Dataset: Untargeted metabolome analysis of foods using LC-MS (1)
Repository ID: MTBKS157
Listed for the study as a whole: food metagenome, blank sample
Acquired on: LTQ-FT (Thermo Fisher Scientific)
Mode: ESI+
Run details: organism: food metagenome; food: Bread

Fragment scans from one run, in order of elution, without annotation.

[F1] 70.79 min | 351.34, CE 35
S, > 30 %: [334.3619]

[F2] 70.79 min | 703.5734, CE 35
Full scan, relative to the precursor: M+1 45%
S, > 30 %: [687.5256 686.5068 628.4717]
M, 10–30 %: [597.2612 543.6833]
W, ≤ 10 %: [449.4141 479.4156 305.2714 669.2728 584.2184]

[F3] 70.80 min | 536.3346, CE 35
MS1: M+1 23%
S, > 30 %: [518.3865]
M, 10–30 %: [184.0679]
W, ≤ 10 %: [501.1696 491.7546 493.3948]

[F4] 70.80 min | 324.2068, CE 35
S, > 30 %: [268.1322]
W, ≤ 10 %: [212.2440]

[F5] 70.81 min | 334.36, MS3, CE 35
S, > 30 %: [317.4905 292.3918 149.1124 173.0981 163.0589 263.2733 250.3813 133.0326 233.2739 122.9324]

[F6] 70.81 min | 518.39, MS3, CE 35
S, > 30 %: [459.3687]
M, 10–30 %: [334.9229 323.4091]
W, ≤ 10 %: [500.3776 241.3463 167.2373 183.1749 280.3843 225.2035 474.5620]

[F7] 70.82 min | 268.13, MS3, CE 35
S, > 30 %: [212.0320]
W, ≤ 10 %: [252.2140]

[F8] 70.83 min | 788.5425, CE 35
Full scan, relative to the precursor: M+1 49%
S, > 30 %: [604.5834 603.7251]
W, ≤ 10 %: [639.3795 694.9661]

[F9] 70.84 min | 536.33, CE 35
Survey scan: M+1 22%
S, > 30 %: [518.4756]
M, 10–30 %: [184.0105]

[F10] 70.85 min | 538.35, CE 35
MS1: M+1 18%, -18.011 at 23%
S, > 30 %: [520.4083]
M, 10–30 %: [519.7524]
W, ≤ 10 %: [502.4793]

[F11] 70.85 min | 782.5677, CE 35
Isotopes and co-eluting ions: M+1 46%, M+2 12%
S, > 30 %: [760.4397 421.0469]
M, 10–30 %: [764.5692 520.3894 641.1569 682.0812 705.1435]
W, ≤ 10 %: [460.8958 691.7588]

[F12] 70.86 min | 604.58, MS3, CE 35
S, > 30 %: [266.5234 265.2784]

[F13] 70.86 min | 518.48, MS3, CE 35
S, > 30 %: [459.2169]
M, 10–30 %: [335.0608 184.2123 279.0572]
W, ≤ 10 %: [261.7149 210.6902 310.5438 215.3246 177.9362 221.8168]

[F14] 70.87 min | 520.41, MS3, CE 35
S, > 30 %: [502.4622]
M, 10–30 %: [184.0349]
W, ≤ 10 %: [337.2463 328.1594]

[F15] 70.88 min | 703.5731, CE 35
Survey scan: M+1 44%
S, > 30 %: [685.5615]
W, ≤ 10 %: [659.1968 562.5869 671.6721 317.2074 392.2001 357.2642 667.4691 600.5541 425.2736]

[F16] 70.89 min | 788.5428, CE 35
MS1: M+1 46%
S, > 30 %: [604.6064 603.7466]
W, ≤ 10 %: [765.8779 526.3990 503.4284 684.7014 410.4722]

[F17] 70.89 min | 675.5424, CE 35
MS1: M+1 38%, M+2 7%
S, > 30 %: [657.4703 661.8690]
M, 10–30 %: [295.0657 639.1895 337.2746 222.1020 602.7047]
W, ≤ 10 %: [658.3773 622.1690 360.9830]

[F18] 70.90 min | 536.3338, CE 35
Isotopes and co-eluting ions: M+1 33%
S, > 30 %: [520.4955]
M, 10–30 %: [519.6856]
W, ≤ 10 %: [502.4567 183.9550]

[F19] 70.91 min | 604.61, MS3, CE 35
S, > 30 %: [264.2175 192.9726 268.3354 319.2534 189.3564 250.1965 247.4792 512.7130]
M, 10–30 %: [272.4774 266.1422]

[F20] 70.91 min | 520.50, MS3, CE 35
S, > 30 %: [502.4396]
M, 10–30 %: [184.0043]
W, ≤ 10 %: [503.0434]

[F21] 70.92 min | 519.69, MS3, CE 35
S, > 30 %: [502.5601]
M, 10–30 %: [501.9108 183.9873]
W, ≤ 10 %: [443.3508 460.2731 363.2331 323.5606 165.2285 244.4295]

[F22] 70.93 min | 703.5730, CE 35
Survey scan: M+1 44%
S, > 30 %: [685.5171]
W, ≤ 10 %: [626.2320 664.6538 569.4172 277.2910 657.4648 429.2357 626.8924 295.1922]

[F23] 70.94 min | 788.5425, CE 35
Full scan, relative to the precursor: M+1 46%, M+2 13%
S, > 30 %: [604.5164]
W, ≤ 10 %: [771.5515 342.4232 413.9853 559.4527]

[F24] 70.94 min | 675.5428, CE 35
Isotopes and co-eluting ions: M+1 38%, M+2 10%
S, > 30 %: [632.2885 639.6301 612.9492]
M, 10–30 %: [657.1150 494.1529]

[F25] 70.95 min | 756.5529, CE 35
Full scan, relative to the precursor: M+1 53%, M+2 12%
S, > 30 %: [565.2981 413.7264 327.0421 413.0511 477.8235 520.4731]
M, 10–30 %: [740.6599 585.0621 561.0502 379.2103]

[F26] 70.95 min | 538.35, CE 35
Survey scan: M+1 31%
S, > 30 %: [520.4318]
M, 10–30 %: [519.4985]
W, ≤ 10 %: [502.4721]

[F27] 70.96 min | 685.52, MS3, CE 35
S, > 30 %: [626.4661 502.7198]
M, 10–30 %: [596.3182]
W, ≤ 10 %: [557.2111 264.3560]

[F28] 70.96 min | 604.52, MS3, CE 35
S, > 30 %: [320.2761 263.2636 268.0556 265.3596 396.6658 207.1267 339.3769 292.1099 266.0908]
M, 10–30 %: [342.4273]

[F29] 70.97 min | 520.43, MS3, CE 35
S, > 30 %: [502.4870]
M, 10–30 %: [184.0149]
W, ≤ 10 %: [461.3265]

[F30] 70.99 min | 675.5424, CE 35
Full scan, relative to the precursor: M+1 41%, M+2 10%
S, > 30 %: [657.2756]
M, 10–30 %: [631.3283 577.5123 603.3655 474.2749 658.4430 545.2305 539.2618]
W, ≤ 10 %: [638.8029 514.3231]

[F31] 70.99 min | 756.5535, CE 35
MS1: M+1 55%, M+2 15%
S, > 30 %: [599.6715 738.4692 674.4966 594.4013 689.3939 516.2901]
M, 10–30 %: [413.3661 720.0416 737.7637 687.0080]

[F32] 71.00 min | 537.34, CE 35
S, > 30 %: [518.4256 519.4958]
M, 10–30 %: [184.0117]
W, ≤ 10 %: [185.1194 527.5936]

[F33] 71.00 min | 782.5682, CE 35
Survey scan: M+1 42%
S, > 30 %: [732.1758]
M, 10–30 %: [502.4691 580.3034 681.9545]
W, ≤ 10 %: [722.4084 684.6550 764.6295 743.1974]

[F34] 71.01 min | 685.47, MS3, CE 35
S, > 30 %: [626.1285 502.5529]
M, 10–30 %: [503.1668 276.6810 577.4305 626.8129]
W, ≤ 10 %: [270.7576 409.1832]

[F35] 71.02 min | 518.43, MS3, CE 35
S, > 30 %: [459.3996 460.4390]
M, 10–30 %: [470.5267 335.4441 501.5958]
W, ≤ 10 %: [261.4867 220.3465 225.5786 244.2944 163.0016]

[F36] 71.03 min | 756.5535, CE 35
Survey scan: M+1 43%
S, > 30 %: [738.1894 718.2774 728.3495 708.2407 487.2601 747.3995 612.7202 710.4099 565.2567 715.4020]

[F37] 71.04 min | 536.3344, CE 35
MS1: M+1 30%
S, > 30 %: [518.3392 519.4346]
M, 10–30 %: [184.0824]
W, ≤ 10 %: [477.4095 185.0111 443.1274 303.0050]

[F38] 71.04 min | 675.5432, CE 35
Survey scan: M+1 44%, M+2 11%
S, > 30 %: [658.5455 476.1242 642.3062 531.4477]
M, 10–30 %: [574.8626 659.2772 569.0537]

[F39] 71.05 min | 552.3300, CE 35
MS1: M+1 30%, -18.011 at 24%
S, > 30 %: [534.2947 518.4814]
M, 10–30 %: [516.3078 394.4717 434.3680 371.3757]
W, ≤ 10 %: [183.9436 461.9653 543.6271 317.1756]

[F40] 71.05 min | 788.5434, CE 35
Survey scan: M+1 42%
S, > 30 %: [605.6453 604.8244]
W, ≤ 10 %: [696.2382 757.6284 517.1740 771.8575 756.8115 703.8864 603.4525 351.1560]

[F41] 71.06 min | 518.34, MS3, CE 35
S, > 30 %: [459.3045]
M, 10–30 %: [460.2955 183.9982]
W, ≤ 10 %: [172.8916]

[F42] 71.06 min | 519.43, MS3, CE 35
S, > 30 %: [460.3554]
M, 10–30 %: [323.6818 336.2847 184.2375 224.3225 261.9195 442.4480]
W, ≤ 10 %: [280.1148 402.2769 459.2695]

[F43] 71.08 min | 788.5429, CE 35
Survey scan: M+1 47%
S, > 30 %: [603.5080]

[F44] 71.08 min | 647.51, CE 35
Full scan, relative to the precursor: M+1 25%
S, > 30 %: [184.1050 629.2328 589.4009]
M, 10–30 %: [611.8639]
W, ≤ 10 %: [548.9117 595.2067 520.3525 598.6019 594.6061 310.9358]

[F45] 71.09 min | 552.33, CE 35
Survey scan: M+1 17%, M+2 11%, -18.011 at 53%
S, > 30 %: [534.4641 518.4343 516.3974]
M, 10–30 %: [533.8096 517.8100 391.4725]
W, ≤ 10 %: [184.1768 412.2242 431.0207 394.3376]

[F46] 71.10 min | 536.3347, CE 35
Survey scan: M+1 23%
S, > 30 %: [518.3850 519.4045 184.0358]
W, ≤ 10 %: [185.0665 501.1700 371.7371]

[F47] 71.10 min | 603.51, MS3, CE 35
S, > 30 %: [319.3064 265.2872 529.6382 247.2910 199.1863 321.3187 323.3720 341.4314 301.2579]
M, 10–30 %: [208.0020]

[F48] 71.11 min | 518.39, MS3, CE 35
S, > 30 %: [459.3802 375.2834 331.2225 460.1939 500.6192]
M, 10–30 %: [250.3705 176.8400 243.4474]

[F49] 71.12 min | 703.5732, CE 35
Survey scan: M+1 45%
S, > 30 %: [685.5141 686.5726]
W, ≤ 10 %: [626.3299 612.5454 342.9374 275.1850 430.9294 563.3382]

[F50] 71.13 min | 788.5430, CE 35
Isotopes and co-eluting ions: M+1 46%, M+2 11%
S, > 30 %: [603.5383]

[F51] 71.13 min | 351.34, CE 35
S, > 30 %: [334.3588]

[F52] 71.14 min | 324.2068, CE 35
S, > 30 %: [268.1866]
W, ≤ 10 %: [212.1270]

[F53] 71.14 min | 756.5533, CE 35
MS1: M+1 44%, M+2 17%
S, > 30 %: [606.7830 740.4352 739.3068 569.5030 723.9225 484.1566 727.3620 639.6939 632.5532 555.2750]

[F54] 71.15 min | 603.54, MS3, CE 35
S, > 30 %: [529.6486 263.2871 319.5564 247.4381 213.0650 317.1981 335.4001 265.3047]
M, 10–30 %: [339.7024 266.9140]

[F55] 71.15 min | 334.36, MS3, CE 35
S, > 30 %: [317.3596 133.1778 316.3583 160.8012 292.4688 170.2576 245.2773 135.1201 275.4115 208.7180]

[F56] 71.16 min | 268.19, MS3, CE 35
S, > 30 %: [212.1234]
W, ≤ 10 %: [252.0511]

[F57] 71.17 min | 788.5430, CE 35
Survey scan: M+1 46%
S, > 30 %: [603.6513]
M, 10–30 %: [603.0435]

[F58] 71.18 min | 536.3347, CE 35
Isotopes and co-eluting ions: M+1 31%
S, > 30 %: [518.4526]
M, 10–30 %: [184.0682]
W, ≤ 10 %: [490.6872 484.3856 353.2750 459.2158]

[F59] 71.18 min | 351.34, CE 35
S, > 30 %: [334.3640]
W, ≤ 10 %: [333.2236]

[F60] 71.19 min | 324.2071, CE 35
S, > 30 %: [268.2016]
W, ≤ 10 %: [212.1562]

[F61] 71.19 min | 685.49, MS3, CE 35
S, > 30 %: [626.3832 502.4313]
M, 10–30 %: [396.2625]
W, ≤ 10 %: [247.2011 250.5218]

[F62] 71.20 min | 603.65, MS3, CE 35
S, > 30 %: [265.2452 319.3459 529.5491 177.2206 175.1519]
M, 10–30 %: [321.1402 341.1829 263.3580 323.2090 245.3646]

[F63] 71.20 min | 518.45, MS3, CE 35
S, > 30 %: [459.4094 500.2642 181.2354]
M, 10–30 %: [183.5320 335.5272]
W, ≤ 10 %: [177.0694 279.4859 323.5566 416.5256 303.2026]

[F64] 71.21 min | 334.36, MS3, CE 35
S, > 30 %: [317.4448 316.7919 292.4043 120.9697]
M, 10–30 %: [135.0890 163.0836 177.1902 252.2438 236.4100 146.9473]

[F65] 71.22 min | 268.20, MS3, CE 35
S, > 30 %: [212.0411]
M, 10–30 %: [252.1646]

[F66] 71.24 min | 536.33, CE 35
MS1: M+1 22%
S, > 30 %: [518.4527]
M, 10–30 %: [184.1546]
W, ≤ 10 %: [502.2314 487.8500 216.9950 499.9631 398.3179 517.4606 512.7066 468.6871]

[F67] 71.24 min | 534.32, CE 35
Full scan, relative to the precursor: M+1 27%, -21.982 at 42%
S, > 30 %: [516.4213]
M, 10–30 %: [184.1233]
W, ≤ 10 %: [517.4400 258.0804 485.0105 444.2161]

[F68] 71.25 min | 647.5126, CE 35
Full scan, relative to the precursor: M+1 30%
S, > 30 %: [629.4191 184.0042 300.8734 467.1287]
M, 10–30 %: [496.4280 592.1332 396.6601 356.1841 615.3124 564.1519]

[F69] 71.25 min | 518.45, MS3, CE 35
S, > 30 %: [459.3023 500.4455]
M, 10–30 %: [261.2342 243.3015 163.0366 335.2089]
W, ≤ 10 %: [184.0680 280.8874 155.0433 323.2378]

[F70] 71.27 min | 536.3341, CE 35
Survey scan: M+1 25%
S, > 30 %: [518.3853]
M, 10–30 %: [184.0106]
W, ≤ 10 %: [528.0690 253.1639]

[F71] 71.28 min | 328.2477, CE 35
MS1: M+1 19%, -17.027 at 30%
S, > 30 %: [293.1758 310.1547 311.1597]
M, 10–30 %: [275.2159 216.1219 297.1177 286.1769]
W, ≤ 10 %: [279.2961 301.0312 318.6737]

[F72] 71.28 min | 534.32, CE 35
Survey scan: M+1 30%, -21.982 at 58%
S, > 30 %: [516.4429]
M, 10–30 %: [184.0851]
W, ≤ 10 %: [525.1790 461.8932 517.4371 422.5024 236.1845 385.1938 326.2701 489.3178]

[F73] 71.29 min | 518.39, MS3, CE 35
S, > 30 %: [459.4479 500.4761 183.9431]
M, 10–30 %: [278.8594 179.2941 233.3599 317.3923]
W, ≤ 10 %: [299.0601 363.1984 424.2631]

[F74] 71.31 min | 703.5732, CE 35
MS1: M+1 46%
S, > 30 %: [686.4009 687.5162]
M, 10–30 %: [620.3593 389.8874 466.1273 191.9092 615.2921 674.7501 673.7717 603.5315]

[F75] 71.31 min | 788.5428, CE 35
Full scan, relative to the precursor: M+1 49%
S, > 30 %: [604.5528]
M, 10–30 %: [603.5901]
W, ≤ 10 %: [770.8107 540.5452]

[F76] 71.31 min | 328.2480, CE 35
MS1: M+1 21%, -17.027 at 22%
S, > 30 %: [293.0618 310.0981]
M, 10–30 %: [311.0483 275.2827]
W, ≤ 10 %: [297.1816 235.2124 233.0260 251.9982 266.1626 223.2653]

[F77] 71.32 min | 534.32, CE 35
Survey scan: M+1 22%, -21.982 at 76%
S, > 30 %: [516.3679]
M, 10–30 %: [184.1018]
W, ≤ 10 %: [520.8830 434.4731 446.8969 501.9446 517.6255]

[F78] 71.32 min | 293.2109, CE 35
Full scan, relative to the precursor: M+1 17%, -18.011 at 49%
S, > 30 %: [275.1819]
W, ≤ 10 %: [257.1714 222.9462 239.2512 237.2568 275.9149 235.0055]

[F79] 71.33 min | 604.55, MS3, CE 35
S, > 30 %: [263.1062 319.3637]
M, 10–30 %: [221.1361 179.1947 529.8168 191.3366 265.5388 250.2837 267.3774 264.1448]

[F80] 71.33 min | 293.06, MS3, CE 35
S, > 30 %: [179.4343 246.0652 91.2188 199.2043 131.2345 275.3866]

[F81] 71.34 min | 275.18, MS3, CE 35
S, > 30 %: [257.2726 219.2606 159.0866 239.2601 145.1523 147.0702]
M, 10–30 %: [133.0130 161.3064 171.1620 157.0892]

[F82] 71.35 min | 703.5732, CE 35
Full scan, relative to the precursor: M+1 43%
S, > 30 %: [685.4552]
W, ≤ 10 %: [626.5095 667.4149 527.5710 307.1236 433.4968]

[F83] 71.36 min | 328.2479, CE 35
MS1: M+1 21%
S, > 30 %: [310.3773 293.0821 275.1755]
M, 10–30 %: [309.6838 282.2363 257.1700]
W, ≤ 10 %: [311.3013 279.1376 297.1840 165.0345]

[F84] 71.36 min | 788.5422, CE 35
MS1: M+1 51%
S, > 30 %: [604.6276 603.7398]
W, ≤ 10 %: [429.0650]

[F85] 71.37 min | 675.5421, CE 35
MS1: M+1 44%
S, > 30 %: [657.3970 664.9223]
M, 10–30 %: [365.1366 347.2358 547.8964 643.1269 262.3224 615.4268]
W, ≤ 10 %: [600.8405 597.0085]

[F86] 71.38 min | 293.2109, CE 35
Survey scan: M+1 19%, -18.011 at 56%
S, > 30 %: [275.1913]
W, ≤ 10 %: [257.2137 239.2215 219.2314 171.0706]

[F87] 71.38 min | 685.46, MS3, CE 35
S, > 30 %: [626.4372 502.5375]
M, 10–30 %: [597.8624]
W, ≤ 10 %: [264.2945 667.6151 575.8833]

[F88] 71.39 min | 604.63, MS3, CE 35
S, > 30 %: [263.3621 268.1708 512.6911 210.2051 265.0754]
M, 10–30 %: [267.1907 260.2779 284.4838 266.2245]

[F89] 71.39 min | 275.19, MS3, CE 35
S, > 30 %: [257.1772 219.2910 239.2305 159.1093]
M, 10–30 %: [147.1158 145.0484 229.1322 161.0162]
W, ≤ 10 %: [173.0685 197.0460]

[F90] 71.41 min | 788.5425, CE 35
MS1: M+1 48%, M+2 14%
S, > 30 %: [604.5788]
M, 10–30 %: [603.5691]

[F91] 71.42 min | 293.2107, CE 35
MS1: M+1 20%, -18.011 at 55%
S, > 30 %: [275.2319]
W, ≤ 10 %: [257.1328]

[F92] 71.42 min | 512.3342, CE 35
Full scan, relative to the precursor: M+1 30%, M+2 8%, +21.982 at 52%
S, > 30 %: [494.3478 258.1067]
W, ≤ 10 %: [240.1675]

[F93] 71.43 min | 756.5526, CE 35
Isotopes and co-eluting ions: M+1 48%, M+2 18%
S, > 30 %: [738.3594 709.9164 702.1738 427.7644 367.7512 669.7065 404.8692 609.8452 615.6796 445.1343]

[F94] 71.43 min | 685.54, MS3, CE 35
S, > 30 %: [626.4766]
M, 10–30 %: [580.6417 240.2344 605.1063]
W, ≤ 10 %: [264.2523]

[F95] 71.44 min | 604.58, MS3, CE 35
S, > 30 %: [341.5551 487.0591 246.2118]
M, 10–30 %: [530.3784 266.1536 249.3008 529.4357 342.5531 210.0349]

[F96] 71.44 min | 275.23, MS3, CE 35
S, > 30 %: [257.2332 219.1272 239.1543 159.0714]
M, 10–30 %: [146.9460 145.0427 229.2115 173.0932 247.1523]
W, ≤ 10 %: [161.0932]

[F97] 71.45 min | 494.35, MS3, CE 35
S, > 30 %: [240.1256]
W, ≤ 10 %: [181.1336 476.5302 308.2703 417.3565]

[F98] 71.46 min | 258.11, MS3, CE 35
S, > 30 %: [104.0228]

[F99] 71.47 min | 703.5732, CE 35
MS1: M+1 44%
S, > 30 %: [685.5593]
W, ≤ 10 %: [626.5472 515.1939 522.4845 527.3449 529.2391 667.9234 676.6954 364.3735 590.7686]

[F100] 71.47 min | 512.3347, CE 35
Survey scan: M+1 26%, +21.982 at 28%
S, > 30 %: [494.4498 258.1656]
W, ≤ 10 %: [240.2337 184.1049 503.4478]
